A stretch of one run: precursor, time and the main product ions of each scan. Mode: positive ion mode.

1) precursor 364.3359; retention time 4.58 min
**+++ (above 30% of base peak)** 304.3153 224.1444 206.1114 205.1054 164.1231
**++ (5-30%)** 303.3091 207.1175 192.1181 192.0959 191.1119 163.1169 134.0904
**+ (below 5%)** 364.3372 346.3275 345.3203 332.3109 225.1491 204.0992 174.0856 173.0787 165.1284 164.1013 163.0947 133.0841

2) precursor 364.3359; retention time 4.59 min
**+++ (above 30% of base peak)** 332.3199 331.4118 224.1496
**++ (5-30%)** 346.3592 345.3640 304.3351 303.3289 225.1351 223.1651 206.1345 205.1471
**+ (below 5%)** 344.3160 330.4074

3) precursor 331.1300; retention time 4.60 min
**+++ (above 30% of base peak)** 275.0492 230.9994 174.9919
**++ (5-30%)** 313.1336 303.2891 227.0381 181.0418 83.0585
**+ (below 5%)** 312.2224 301.1227 120.0703 101.0520

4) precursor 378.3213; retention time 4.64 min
**+++ (above 30% of base peak)** 219.0546 108.0449 91.0588
**++ (5-30%)** 271.1862 238.0725
**+ (below 5%)** 360.2985 318.2280 220.0745

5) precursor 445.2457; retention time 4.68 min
**+++ (above 30% of base peak)** 429.1631 427.4732 409.0162 406.9384 388.8904 360.8121 307.3419 301.9628 289.3562
**++ (5-30%)** 413.3595 385.3066 355.3404 351.3035 333.2356 316.1048 281.1548 245.0023 191.0009 139.1604

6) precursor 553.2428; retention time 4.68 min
**+++ (above 30% of base peak)** 258.0119 256.0150
**++ (5-30%)** 495.1914 257.0186
**+ (below 5%)** 535.2534 439.1302 427.1888 279.2316 253.0472

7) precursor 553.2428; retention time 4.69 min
**+++ (above 30% of base peak)** 544.7464 535.2576 495.1423 257.9858
**++ (5-30%)** 536.2441 534.2737 497.1699 493.1212 481.6863 427.2442 256.9663 256.0455
**+ (below 5%)** 546.9077 521.1944 517.2181 511.2070 509.0042 500.5166 495.7673 494.1221 492.4502 482.3897 474.7861 455.2612 420.3963 409.3303 346.6631 253.0753

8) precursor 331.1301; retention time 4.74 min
**+++ (above 30% of base peak)** 274.9998 231.0552 174.9881
**++ (5-30%)** 313.1746 227.1010 181.0616 83.0479
**+ (below 5%)** 312.2638 303.2931 301.2275 299.2072 295.2834 285.2070 271.2165 120.0524 101.1307

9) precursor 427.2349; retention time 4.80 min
**+++ (above 30% of base peak)** 410.2156 409.3100 367.0797 315.1804 297.0927 269.2669 185.0510
**++ (5-30%)** 418.8044 408.4392 397.1150 395.2569 391.3482 385.2088 383.2304 381.4061 369.1988 368.1409 366.4191 364.2769 363.1875 287.2356 285.1447 267.0721 227.2212 215.2049 203.1005 157.1130 111.1280

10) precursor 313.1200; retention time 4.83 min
**+++ (above 30% of base peak)** 313.1198
**++ (5-30%)** 257.0573 227.0469 175.0155
**+ (below 5%)** 283.1091 231.0781

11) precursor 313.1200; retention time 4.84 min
**+++ (above 30% of base peak)** 257.0285 83.0634
**++ (5-30%)** 295.2259 227.0667 175.0098
**+ (below 5%)** 296.2126 294.2712 283.1969 271.1565 253.1008 243.1492 239.0964 231.0699

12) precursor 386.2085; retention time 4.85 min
**+++ (above 30% of base peak)** 369.2072
**++ (5-30%)** 368.1495 326.1164
**+ (below 5%)** 377.3031 350.3517 327.2726 201.1791

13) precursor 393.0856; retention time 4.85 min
**+++ (above 30% of base peak)** 393.0864 337.0237
**++ (5-30%)** 163.0155
**+ (below 5%)** 239.0469 182.0813 175.0155 151.0156

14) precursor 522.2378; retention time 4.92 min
**+++ (above 30% of base peak)** 516.1208 505.1327 469.5204 449.0747
**++ (5-30%)** 504.1643 485.9951 466.1111 464.2363 463.1053 462.2121 436.9320 303.1341
**+ (below 5%)** 513.8762 513.0317 511.1287 503.3726 501.5228 487.0988 478.5320 470.3859 459.2865 445.2430 393.0504 378.3283 375.2678 305.8064 237.2108 229.7354

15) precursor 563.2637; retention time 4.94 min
**+++ (above 30% of base peak)** 563.2691 545.2852 507.1548
**++ (5-30%)** 554.1766 546.2458 544.4771 531.1335 527.2112 525.0349 521.3085 506.2616 505.1846 504.2675 503.1734 461.3250 451.2010 449.1448 333.0960
**+ (below 5%)** 535.2335 515.4041 502.4571 495.3573 478.5509 477.5266 473.1839 443.3789 421.1495 419.2596

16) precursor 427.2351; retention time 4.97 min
**+++ (above 30% of base peak)** 410.2451 409.3075 315.2411 269.1714 185.0753
**++ (5-30%)** 418.8412 395.3552 392.1723 391.0773 387.1975 381.3665 370.1577 369.0451 367.2181 353.2781 341.1462 336.2886 297.3166 287.3223 256.9183 253.2815 203.1997 159.2066 143.0769 129.0756
**+ (below 5%)** 349.2536 345.1208 258.2020

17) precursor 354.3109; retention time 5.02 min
**+++ (above 30% of base peak)** 336.2197 318.2393 142.9382 103.0752
**++ (5-30%)** 316.2271 266.1505 262.2277 220.2005 200.0186 190.9063 155.0313 151.8499 139.0747

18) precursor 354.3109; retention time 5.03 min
**+++ (above 30% of base peak)** 337.2522 336.2929 318.2076 269.1843
**++ (5-30%)** 337.9891 322.1810 319.3101 316.2336 313.0911 311.1133 309.2498 308.1758 298.2096 297.1607 296.1262 295.1383 294.1078 293.2738 282.0641 276.2438 268.2714 255.2296 242.1983 222.1372 208.0176 175.2076 165.1875 103.0539

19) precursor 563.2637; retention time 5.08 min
**+++ (above 30% of base peak)** 507.1214
**++ (5-30%)** 545.2575 503.0119
**+ (below 5%)** 546.2174 544.3271 505.5972 504.6924 491.2487 465.3297

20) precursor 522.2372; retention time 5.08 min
**+++ (above 30% of base peak)** 505.1023 449.1353
**++ (5-30%)** 466.1310

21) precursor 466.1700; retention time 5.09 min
**+++ (above 30% of base peak)** 449.1607 448.4434
**++ (5-30%)** 184.0409 104.0708

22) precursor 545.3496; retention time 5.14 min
**+++ (above 30% of base peak)** 489.1104
**++ (5-30%)** 536.4951 528.2823 527.1259 516.4686 509.2371 488.0957 487.1975 486.2785 485.1939 482.1893 472.7231 460.1461 450.1959 419.2176 353.1656 305.2787
**+ (below 5%)** 513.3214 506.3531 501.1070 499.4022 497.9649 470.9833 451.0717 363.2441 345.1112 318.2541 151.9164

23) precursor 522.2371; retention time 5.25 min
**+++ (above 30% of base peak)** 513.8139 505.3661 504.3975 464.2617 462.3743 449.1488
**++ (5-30%)** 516.0857 514.4172 497.1087 494.3237 490.2234 486.2259 478.5111 467.2523 466.1351 463.1691 458.3013 452.2592 438.1247 437.0940 422.4030 405.9973 366.0692 343.8928 304.2123 303.1929 300.3378 211.0357

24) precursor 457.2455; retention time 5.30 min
**+++ (above 30% of base peak)** 439.3180 413.2479 397.1817 251.0206 156.0330
**++ (5-30%)** 447.8480 440.2754 438.3457 425.4016 421.2372 415.2429 401.0738 399.0542 398.0982 396.2096 385.1057 372.2592 367.2279 359.0952 325.2209 320.3128 157.1308
**+ (below 5%)** 419.1824 400.1565 384.2478 329.1832 277.3069 264.2976

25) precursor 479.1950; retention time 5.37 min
**+++ (above 30% of base peak)** 369.1828 181.0262
**++ (5-30%)** 479.1953 447.1699
**+ (below 5%)** 423.1333 245.0941 193.0626 179.0471 163.0521 149.0364 147.1171 117.0100

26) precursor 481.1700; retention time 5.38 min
**+++ (above 30% of base peak)** 425.1124 195.0418
**++ (5-30%)** 481.1747 371.1889 369.1823 369.0503 313.1196 245.0939 189.0312 181.0261 165.0311

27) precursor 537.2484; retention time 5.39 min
**+++ (above 30% of base peak)** 369.1823
**++ (5-30%)** 479.1949 447.1694 181.0259
**+ (below 5%)** 425.0548 281.0506 256.0143

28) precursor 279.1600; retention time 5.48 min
**+++ (above 30% of base peak)** 205.0669
**++ (5-30%)** 262.1967 261.2511 244.2356 243.2297 149.0267
**+ (below 5%)** 165.2150 163.1728 147.1791

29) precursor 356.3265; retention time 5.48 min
**+++ (above 30% of base peak)** 318.2396
**++ (5-30%)** 354.7938 312.0698 279.8170 203.1539 145.9658 92.0692

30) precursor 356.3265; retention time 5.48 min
**+++ (above 30% of base peak)** 339.1884 338.2036 318.3259
**++ (5-30%)** 341.0850 340.2014 326.1786 324.3169 320.1478 319.3034 314.3446 310.1140 304.2800 301.0457 298.2745 297.1072 295.8889 293.0459 291.2845 287.3091 286.2103 283.1899 279.1903 242.1685 227.0847 224.0850 216.1136 191.0857 125.0964

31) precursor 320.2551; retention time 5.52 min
**+++ (above 30% of base peak)** 264.0289 263.0078
**++ (5-30%)** 302.2029 301.1668
**+ (below 5%)** 303.2880 285.2538 283.2267 274.2104 273.2331 272.2043 260.1983 259.1725 247.2367 234.1656 233.2350

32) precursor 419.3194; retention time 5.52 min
**+++ (above 30% of base peak)** 209.1221 192.0955 191.0895 163.1167
**++ (5-30%)** 373.3149 190.0833 162.1105
**+ (below 5%)** 372.3091 208.1160 191.1106 150.0852 134.0903 133.0840

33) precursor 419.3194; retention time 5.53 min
**+++ (above 30% of base peak)** 209.0824
**++ (5-30%)** 401.2623 400.2913 373.2534 372.2962 208.2575 192.0843 191.0968 163.1056
**+ (below 5%)** 162.1760

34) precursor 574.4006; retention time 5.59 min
**+++ (above 30% of base peak)** 565.8135 557.2778 556.2004
**++ (5-30%)** 564.7833 560.0844 548.7632 539.3349 538.3412 528.5498 521.4072 517.6811 516.1785 515.2725 514.0988 502.3537 498.5335 497.4368 492.5416 489.2347 488.3350 487.3780 472.8666 471.2311 432.1990 431.2892 417.3386 319.3868 318.3006

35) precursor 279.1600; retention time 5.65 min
**+++ (above 30% of base peak)** 205.0501
**++ (5-30%)** 261.2293 149.0415 135.0629 127.1454
**+ (below 5%)** 262.2317 233.2874 223.2395 153.1121 123.1393

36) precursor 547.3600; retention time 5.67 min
**+++ (above 30% of base peak)** 538.9267 538.1382 530.3555 529.3822 487.1695
**++ (5-30%)** 528.4304 511.1531 503.2105 489.2191 488.2482 475.3681 237.1949
**+ (below 5%)** 516.5865 515.3273 504.1588 501.4352 499.0844 490.8766 485.1281 474.6517 465.2551 457.3549 432.3230 431.1683 405.9091 371.3438 328.3505 311.2997

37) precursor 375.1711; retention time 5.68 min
**+++ (above 30% of base peak)** 375.1723 319.1094 263.0469

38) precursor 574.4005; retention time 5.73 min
**+++ (above 30% of base peak)** 557.3931 556.3543
**++ (5-30%)** 555.3925 520.6775 488.3776 487.2162
**+ (below 5%)** 565.2547 539.1065 538.1369 517.3623 515.1002 514.2796 513.5298 512.2630 497.4230 431.2614 416.3308 389.8754

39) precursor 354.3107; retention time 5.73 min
**+++ (above 30% of base peak)** 318.2397
**++ (5-30%)** 284.0999 213.1244 156.8064 103.0752

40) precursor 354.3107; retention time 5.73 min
**+++ (above 30% of base peak)** 336.2363 318.1887 296.3141
**++ (5-30%)** 337.3134 322.1349 319.1664 313.1963 311.2767 308.2277 295.3346 294.3655 279.1945 217.2199 213.1009 175.0723 103.0788
**+ (below 5%)** 326.3481 291.2379 281.1005 280.2311 269.1077 267.1619 263.1732 254.2130 226.0602 211.0742 207.9818 88.1131

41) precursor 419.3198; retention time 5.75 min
**+++ (above 30% of base peak)** 209.1222 192.0956 191.0896 163.1168
**++ (5-30%)** 373.3151 190.0835 162.1106
**+ (below 5%)** 372.3090 208.1160 191.1110 150.0853 134.0903 133.0841

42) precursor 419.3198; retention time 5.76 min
**+++ (above 30% of base peak)** 209.1201
**++ (5-30%)** 401.3141 400.3675 373.3257 372.3392 208.2420 192.1268 191.1182 163.1592
**+ (below 5%)** 190.1229 162.1297

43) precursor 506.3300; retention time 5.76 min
**+++ (above 30% of base peak)** 489.3030 433.2402 377.1779 376.1751
**++ (5-30%)** 432.2379 375.1730 321.1166
**+ (below 5%)** 428.3119 385.4715 331.8582 283.1867 225.8695 193.8253 178.9102 155.8731

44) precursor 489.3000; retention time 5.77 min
**+++ (above 30% of base peak)** 377.1780 376.1750
**++ (5-30%)** 433.2405 375.1752 321.1148 320.1123 319.1106
**+ (below 5%)** 489.2997 432.2382

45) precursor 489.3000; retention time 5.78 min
**+++ (above 30% of base peak)** 433.1894 432.2759
**++ (5-30%)** 377.1467 376.1194
**+ (below 5%)** 431.2431

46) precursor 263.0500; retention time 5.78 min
**+++ (above 30% of base peak)** 245.2523
**++ (5-30%)** 263.0484 175.1202 165.1521 163.1351 151.1913 149.1418 123.0989 121.1469 109.1170 95.1157
**+ (below 5%)** 217.2411 203.2070 193.2422 179.1782 161.1479 147.1430 133.1014 127.1395

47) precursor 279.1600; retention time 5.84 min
**+++ (above 30% of base peak)** 205.0436
**++ (5-30%)** 261.2381 243.2186 148.9949 141.0973
**+ (below 5%)** 262.3203 233.2149 165.1364 121.1247

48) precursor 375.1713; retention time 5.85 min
**+++ (above 30% of base peak)** 375.1721 319.1093 263.0468

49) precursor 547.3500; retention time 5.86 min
**+++ (above 30% of base peak)** 538.9623 538.2250
**++ (5-30%)** 530.2964 529.3879 487.2696 475.2680
**+ (below 5%)** 528.6818 488.3266 475.9938 474.4267 432.1475

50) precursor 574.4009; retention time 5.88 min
**+++ (above 30% of base peak)** 557.3891 556.4413
**++ (5-30%)** 555.8112 488.4017
**+ (below 5%)** 555.0220 518.3389 515.3903 513.6881 497.4617

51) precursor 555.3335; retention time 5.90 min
**+++ (above 30% of base peak)** 546.7098 538.4869 537.2559 536.3345 523.3506 495.1924 415.2996 273.0717 260.0512 257.8530 229.0953
**++ (5-30%)** 525.1171 522.3089 520.1686 519.4759 513.2366 499.1801 497.0996 487.2727 486.3268 470.0847 467.4546 457.4024 449.3929 448.2734 373.2740 309.2037 133.0985

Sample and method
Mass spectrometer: LTQ Velos ETD
Method: lipidomics LC-MS/MS positive mode
Run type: pooled QC
Data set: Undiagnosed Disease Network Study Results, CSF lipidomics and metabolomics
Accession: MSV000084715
